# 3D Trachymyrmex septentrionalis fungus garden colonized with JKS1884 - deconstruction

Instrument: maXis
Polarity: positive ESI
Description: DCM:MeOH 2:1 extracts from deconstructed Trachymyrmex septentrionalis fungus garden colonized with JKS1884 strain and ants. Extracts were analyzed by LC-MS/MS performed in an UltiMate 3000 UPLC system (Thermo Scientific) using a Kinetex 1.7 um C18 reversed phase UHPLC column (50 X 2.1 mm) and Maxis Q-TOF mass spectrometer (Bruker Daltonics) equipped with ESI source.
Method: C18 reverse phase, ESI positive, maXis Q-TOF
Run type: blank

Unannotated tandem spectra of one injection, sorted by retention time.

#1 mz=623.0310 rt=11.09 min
623.031	57
620.706	100
604.651	5
559.017	6
558.020	42
541.003	11
540.008	55
478.996	5
477.989	28
475.988	14
455.975	20
415.972	20
414.961	8
413.972	17
393.966	14
331.960	6
300.326	12
291.936	5
290.007	6
289.943	11
269.943	10
268.990	6
265.280	5
248.981	5
225.985	5
207.965	5
204.975	6
168.006	8

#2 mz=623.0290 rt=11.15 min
623.032	76
621.415	8
620.709	94
558.015	26
541.001	14
540.005	100
478.994	11
477.989	50
476.006	14
457.981	10
455.984	9
415.970	11
413.974	9
411.984	13
393.967	23
373.969	10
353.954	7
351.953	10
338.369	9
331.966	6
331.936	6
300.326	27
291.936	8
288.955	6
282.320	6
267.941	8
245.938	12
125.988	9

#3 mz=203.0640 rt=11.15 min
203.063	100
188.040	20
173.024	5
169.077	12
165.044	5
162.118	6
161.124	6
159.094	8
148.091	6
147.052	6
134.988	6
134.075	6
133.978	11
118.072	7
116.063	6
105.988	6

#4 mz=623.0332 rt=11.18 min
623.033	79
620.709	80
619.694	7
560.028	6
558.019	46
542.005	7
540.004	100
477.989	38
476.003	25
457.985	7
455.982	13
415.970	26
413.979	24
411.993	6
393.976	25
351.962	13
334.927	8
331.955	11
300.330	21
290.014	6
289.938	13
288.934	10
287.947	13
282.314	8
247.931	9
232.996	7
224.980	7
181.947	6

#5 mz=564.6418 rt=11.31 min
564.643	100
562.634	1
561.529	1
356.394	1
340.398	1
328.355	2
327.334	1
312.361	1
311.317	1
310.311	2
284.329	1
282.282	3
256.311	1
256.296	1

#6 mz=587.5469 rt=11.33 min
587.550	100
557.984	6
383.119	5
133.959	5

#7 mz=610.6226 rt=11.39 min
608.662	14
607.691	7
566.595	8
566.543	5
565.554	9
456.469	3
370.366	3
352.391	10
328.340	10
327.339	31
325.348	4
311.312	18
310.312	100
310.259	8
309.326	28
300.310	16
299.306	34
299.062	3
283.285	21
282.279	83
281.294	35
95.088	5

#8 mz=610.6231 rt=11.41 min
608.674	6
566.568	4
565.569	14
328.336	9
327.335	29
312.311	3
311.308	18
310.309	91
309.326	27
300.312	7
299.304	31
296.328	7
284.283	5
283.281	22
282.277	100
281.292	18

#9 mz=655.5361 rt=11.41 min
589.553	10
588.549	45
587.548	100

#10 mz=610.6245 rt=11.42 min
608.673	9
607.702	4
566.569	6
565.569	8
328.336	12
327.333	38
311.314	26
310.308	100
309.323	28
300.303	6
299.304	42
284.286	4
283.283	19
282.277	100
281.294	31

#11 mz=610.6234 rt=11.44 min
608.676	6
566.570	6
565.567	7
328.341	4
327.336	28
312.309	4
311.312	19
310.310	95
309.327	21
300.308	7
299.303	37
283.283	19
282.279	100
281.292	22

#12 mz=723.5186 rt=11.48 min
721.378	3
685.462	4
685.422	4
589.554	12
588.547	36
587.547	100
551.323	3
537.389	3
471.266	3
433.025	3
421.042	3
356.390	4
347.129	3
219.106	4
120.966	3

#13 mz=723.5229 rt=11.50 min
686.420	5
685.432	7
633.398	4
589.555	16
588.551	20
587.551	100
587.365	4
475.220	4
399.276	4
356.370	4
203.033	3
162.016	5
158.082	4

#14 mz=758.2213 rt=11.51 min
587.540	11
504.110	11
503.105	21
430.098	19
429.088	21
417.031	22
415.031	23
373.091	12
360.026	26
359.027	75
356.070	15
355.069	54
344.975	18
342.011	11
341.017	12
301.064	21
300.063	34
299.063	98
295.104	11
285.009	19
281.053	15
240.097	14
239.095	100
225.044	58
223.066	12
169.050	13
167.055	71
149.046	12

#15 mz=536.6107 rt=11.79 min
536.608	100
497.273	1
487.269	1
338.374	1
311.295	1
301.327	2
300.322	15
299.304	3
285.338	3
284.327	4
283.282	6
282.278	24
281.297	4
281.250	1
281.133	1
281.095	1
265.152	1
257.308	1
256.262	2
239.087	1
222.090	1
193.001	1

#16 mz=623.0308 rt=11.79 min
623.028	76
621.527	9
620.703	92
558.018	24
540.999	16
540.001	100
478.974	10
477.987	55
475.997	25
457.980	17
455.985	11
415.973	15
413.976	18
395.968	11
393.968	32
373.959	10
353.957	15
331.953	11
311.942	10
311.298	8
310.989	9
300.326	23
289.942	8
287.938	10
267.949	14
265.945	9
247.935	14
107.092	10

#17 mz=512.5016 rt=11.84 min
512.504	32
510.549	3
357.388	5
356.388	16
341.392	5
340.393	11
339.378	5
338.378	10
308.897	3
284.268	15
283.261	75
275.282	5
274.275	9
272.298	17
257.262	13
256.263	100
255.237	7
228.234	5
200.201	4

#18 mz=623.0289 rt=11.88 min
623.027	65
621.433	13
620.702	88
558.020	42
541.003	15
540.007	100
477.993	54
476.001	17
457.979	9
455.974	12
416.948	9
415.967	8
413.984	10
395.970	7
393.969	15
391.977	11
352.948	7
351.959	16
349.977	8
333.948	9
331.003	8
300.319	14
269.898	7
267.948	7
243.958	7
227.225	8
227.043	7
120.010	10

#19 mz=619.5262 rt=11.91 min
617.457	15
558.011	43
541.011	13
540.010	100
520.004	13
483.000	10
477.989	65
475.983	19
455.994	18
415.960	20
413.979	32
393.966	21
373.955	9
370.960	10
354.939	9
352.953	18
352.021	9
351.967	13
349.962	11
331.956	19
300.322	13
284.323	9
274.941	12
273.032	13
269.935	15
247.933	9
208.972	9
204.995	10

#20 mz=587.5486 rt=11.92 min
587.547	100
521.293	1
520.285	1
491.251	1
453.255	1
257.233	1
158.974	1
147.113	1

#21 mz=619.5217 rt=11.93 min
619.530	34
558.017	36
541.017	14
540.008	100
477.994	32
475.992	29
458.013	8
455.989	22
435.985	10
433.980	11
416.956	13
415.975	17
413.968	23
412.875	9
395.950	15
393.966	24
352.943	17
351.965	19
331.942	9
329.963	20
300.322	14
284.326	10
254.279	11
245.943	12
227.055	8
225.071	12
225.047	17
139.992	8

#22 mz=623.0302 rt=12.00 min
623.034	96
621.436	8
621.396	8
620.702	100
620.627	7
558.020	27
541.019	23
540.940	7
540.009	66
478.994	13
477.988	44
475.989	15
455.983	13
415.970	25
413.975	16
395.957	7
393.970	22
391.980	9
338.383	11
331.962	11
311.944	7
300.326	19
291.943	8
290.925	13
290.004	7
287.957	6
232.919	9
212.917	9

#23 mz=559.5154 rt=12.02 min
559.514	100
405.007	4
373.225	3
334.857	5
327.149	4
312.301	3
310.289	4
283.270	5
269.976	3
232.065	4
220.093	3
212.129	5
205.095	3
199.991	3
153.093	5

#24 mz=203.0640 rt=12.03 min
203.062	100
188.042	14
188.015	6
164.047	6
159.091	8
157.090	6
150.084	5
147.094	5
136.048	6
136.020	5
133.974	17
121.054	5
119.050	7
116.969	9

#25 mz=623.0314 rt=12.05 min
623.029	92
621.469	10
621.427	11
621.358	6
620.708	100
559.020	8
558.019	20
541.999	7
540.005	68
539.944	13
494.019	7
477.991	36
475.987	15
455.983	23
415.978	22
413.978	7
395.975	6
393.971	21
353.950	9
333.947	9
331.947	13
301.325	7
300.326	19
289.944	9
282.323	9
269.936	6
267.943	6
132.986	7

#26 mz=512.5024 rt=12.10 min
512.500	40
356.391	5
311.294	7
284.264	17
283.263	83
274.273	7
272.293	8
257.263	12
256.262	100
228.232	8

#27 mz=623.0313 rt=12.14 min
623.031	100
620.709	27
559.017	5
558.018	35
541.009	8
540.006	100
478.986	6
477.991	42
475.994	25
457.984	10
455.989	20
416.963	5
415.971	10
413.978	12
411.983	4
395.966	6
393.973	23
353.954	6
351.960	12
333.948	5
331.955	10
311.944	5
309.948	5
291.938	7
289.939	7
269.938	5
247.937	5
125.993	5

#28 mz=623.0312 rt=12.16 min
623.032	84
620.707	12
559.016	4
558.016	28
541.005	12
540.006	100
494.004	4
478.990	7
477.990	37
475.996	20
457.982	6
455.986	20
415.970	14
413.976	14
395.967	4
393.970	21
373.961	4
353.956	5
351.958	10
333.949	5
331.952	10
329.958	3
291.934	4
290.929	4
289.941	7
288.930	4
247.934	4
125.991	4

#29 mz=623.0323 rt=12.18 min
623.032	93
620.699	9
559.012	5
558.017	35
541.004	15
540.005	100
478.987	4
477.988	38
475.991	22
457.982	6
455.983	15
415.971	15
413.975	24
395.967	4
393.969	26
391.973	5
373.962	5
353.956	6
351.961	11
333.946	4
331.953	11
309.950	4
291.939	6
290.929	5
289.941	11
287.946	5
269.939	4
125.992	4

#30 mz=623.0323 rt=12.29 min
623.031	89
559.027	4
558.016	32
541.011	14
540.007	100
478.997	5
477.990	39
475.994	25
457.982	8
455.985	16
415.973	13
413.978	16
411.979	5
395.969	5
393.973	23
373.961	4
353.952	4
351.961	11
333.948	6
331.955	13
329.961	5
291.940	5
290.926	5
289.946	8
287.950	4
248.980	4
226.952	5
125.993	5

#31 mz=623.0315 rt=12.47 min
623.031	89
559.022	4
558.016	32
541.008	12
540.005	100
478.987	5
477.988	42
475.993	24
457.982	6
455.987	21
415.970	14
413.976	17
395.966	4
393.970	26
373.964	4
353.954	5
351.958	8
349.962	3
333.949	4
331.953	14
329.958	4
311.948	4
291.936	4
290.928	4
289.944	8
287.946	5
269.938	4
125.992	4

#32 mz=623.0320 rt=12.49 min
623.032	89
559.020	4
558.016	33
541.007	12
540.006	100
478.987	5
477.988	40
475.993	24
457.982	7
455.988	22
415.972	14
413.977	14
411.980	3
395.966	4
393.970	23
373.962	5
353.955	4
351.959	10
349.963	4
333.949	4
331.953	11
329.956	4
291.938	4
290.928	5
289.942	7
287.946	3
269.937	4
247.934	4

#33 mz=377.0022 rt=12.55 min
371.968	11
356.998	9
356.870	9
355.189	13
353.182	26
337.168	8
336.165	19
335.164	37
333.150	23
331.960	16
328.979	8
316.989	8
312.937	10
291.126	9
266.907	9
247.928	12
238.916	8
233.982	9
228.139	8
210.919	14
202.103	8
175.980	8
167.939	8
151.982	35
133.971	100
131.981	12
115.959	31
113.964	15

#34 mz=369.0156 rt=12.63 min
338.207	60
317.995	61
313.936	83
309.150	64
294.178	61
287.989	60
284.922	80
275.146	60
266.907	60
250.928	92
202.111	100
145.049	98
124.087	67
115.959	62

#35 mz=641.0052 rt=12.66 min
641.001	28
622.026	17
614.797	6
603.026	29
602.023	100
582.002	10
539.999	11
538.014	10
519.981	7
517.999	6
507.522	6
469.399	5
446.750	7
440.770	5
377.212	7
370.296	6
308.919	6
307.973	7
304.936	5
260.891	6
254.926	6
220.911	7
214.132	7
167.913	7

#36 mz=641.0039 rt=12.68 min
641.011	22
631.000	3
622.070	6
622.018	7
603.026	9
602.024	100
601.965	5
583.041	4
582.013	8
556.772	4
552.743	3
540.002	5
538.004	3
518.013	11
501.993	4
498.371	3
495.213	3
479.010	5
477.991	4
475.918	3
440.738	3
417.952	3
416.018	4
415.971	4
377.036	3
340.247	4
331.967	3
290.981	4

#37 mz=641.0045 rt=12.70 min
637.963	5
623.027	4
622.039	16
603.032	14
602.022	100
600.960	3
590.694	3
583.015	3
582.013	21
577.978	3
543.855	4
540.002	7
538.009	3
518.006	6
506.834	4
502.012	4
501.866	4
473.530	3
417.155	3
322.852	4
319.993	4
289.936	7
287.951	4
268.947	3
265.976	4
250.944	3
189.961	3
165.004	3

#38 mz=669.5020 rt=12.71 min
658.527	8
651.984	7
649.481	6
648.999	9
642.950	6
641.000	13
639.983	5
629.985	5
623.043	16
622.029	100
603.017	14
602.015	49
582.021	9
567.501	7
558.016	6
541.008	6
540.005	23
527.710	6
477.988	8
475.988	5
435.866	5
372.410	6
305.941	6
288.962	6
266.913	6
232.925	8
172.076	6
167.058	6

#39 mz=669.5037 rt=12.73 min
659.984	5
657.975	6
641.530	5
640.991	15
639.821	5
624.046	7
623.036	20
622.033	100
621.973	8
603.022	21
602.028	60
582.022	7
541.025	5
540.001	29
524.955	5
519.999	7
514.900	5
498.531	6
477.980	9
458.006	5
454.775	6
384.967	6
384.800	5
363.008	7
359.028	7
352.955	6
344.014	5
250.939	6

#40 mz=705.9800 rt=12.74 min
705.980	37
686.952	6
685.977	7
659.019	6
645.614	6
645.010	6
644.012	100
637.980	6
622.034	22
603.022	10
602.025	32
598.264	6
591.956	6
582.006	5
569.293	7
549.977	7
540.008	9
518.001	8
492.947	6
475.973	7
458.783	5
457.994	5
329.306	8
247.089	7
240.910	5
224.059	6
120.985	6
102.974	6

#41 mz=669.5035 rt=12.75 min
649.530	10
649.492	9
648.988	6
648.896	8
641.005	18
640.957	8
638.982	6
629.034	8
624.039	12
623.039	25
622.030	100
604.053	10
603.014	20
602.019	81
601.924	7
583.023	10
562.236	6
540.006	30
539.878	7
536.706	7
526.045	6
520.007	16
518.013	9
501.000	6
477.996	13
458.871	6
441.120	6
361.013	7

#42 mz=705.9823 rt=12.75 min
705.980	57
697.991	5
685.970	8
677.982	12
675.768	6
649.093	5
646.014	8
644.014	100
643.859	6
622.020	24
602.356	6
602.019	35
572.038	8
562.011	8
541.632	6
359.246	7
293.956	6
242.036	6
236.916	6
231.101	7
213.039	6
169.990	5
139.070	6

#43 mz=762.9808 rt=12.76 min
740.992	11
739.966	61
722.951	10
721.954	38
720.955	7
719.958	7
705.981	17
696.967	19
695.974	100
694.973	10
679.930	8
677.964	93
675.979	16
655.917	7
622.020	20
619.819	9
603.027	8
602.021	59
598.025	9
564.034	12
544.008	10
540.005	27
477.991	12
463.884	8
455.976	13
390.991	11
227.963	7
140.025	9

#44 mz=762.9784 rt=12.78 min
740.985	8
739.959	55
722.960	13
721.956	50
705.984	11
696.982	20
695.973	100
693.967	10
693.913	8
678.961	14
677.960	70
677.865	8
675.965	7
659.973	9
655.959	9
622.030	33
602.024	61
540.003	27
538.011	10
527.903	7
519.997	7
502.005	15
477.990	21
417.037	8
413.991	8
393.962	9
140.069	7
138.056	7

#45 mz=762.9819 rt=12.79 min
749.971	7
740.981	22
739.978	45
738.962	7
737.953	8
731.721	8
721.955	40
719.954	9
718.973	8
712.894	8
711.969	11
705.987	13
696.978	18
695.972	100
693.990	10
693.953	17
680.956	10
678.959	13
677.956	79
676.967	11
675.984	8
644.016	9
622.026	28
602.019	39
540.002	28
478.000	13
475.990	16
228.967	7

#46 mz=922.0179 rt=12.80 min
922.011	100
770.081	4
713.939	4
706.995	5
677.974	5
655.834	4
623.032	11
622.026	17
620.773	4
616.690	4
578.387	4
564.776	4
509.186	4
465.131	5
320.831	9
302.141	6
301.141	28
298.979	5
295.916	4
240.900	5
224.995	5
218.865	5
214.922	5

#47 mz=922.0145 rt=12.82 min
922.011	100
796.772	6
752.779	5
751.719	4
644.014	7
622.032	26
602.046	4
571.000	4
557.336	5
547.310	4
498.603	6
488.884	4
469.054	4
425.860	4
329.136	4
302.146	4
301.140	19
281.889	4
244.100	4

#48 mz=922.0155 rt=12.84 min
922.012	100
799.275	6
791.065	6
790.004	15
729.926	7
701.690	8
697.987	6
686.799	8
671.685	7
644.021	7
642.327	5
622.027	36
593.450	10
512.473	6
490.427	6
456.918	6
428.865	7
301.140	44
266.902	6
205.965	6

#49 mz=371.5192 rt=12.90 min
369.256	67
353.952	70
339.970	66
331.953	78
320.003	71
310.986	100
288.922	69
276.981	66
275.336	63
271.933	73
247.083	73

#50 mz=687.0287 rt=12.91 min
675.948	5
667.002	9
649.994	7
648.983	56
644.009	13
639.962	5
639.480	9
635.892	6
623.034	8
622.031	30
603.020	13
602.024	100
582.024	27
581.968	6
542.008	5
541.015	13
540.001	60
538.009	6
520.998	6
520.010	8
481.055	5
477.988	22
472.932	5
457.980	9
454.970	5
336.958	5
149.048	6
149.012	12

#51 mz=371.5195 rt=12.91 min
365.182	45
360.245	62
353.953	46
331.954	84
307.985	55
300.985	95
297.991	48
287.002	52
280.988	100
267.975	50
257.061	45
176.957	43
156.999	77
136.995	72
118.984	42
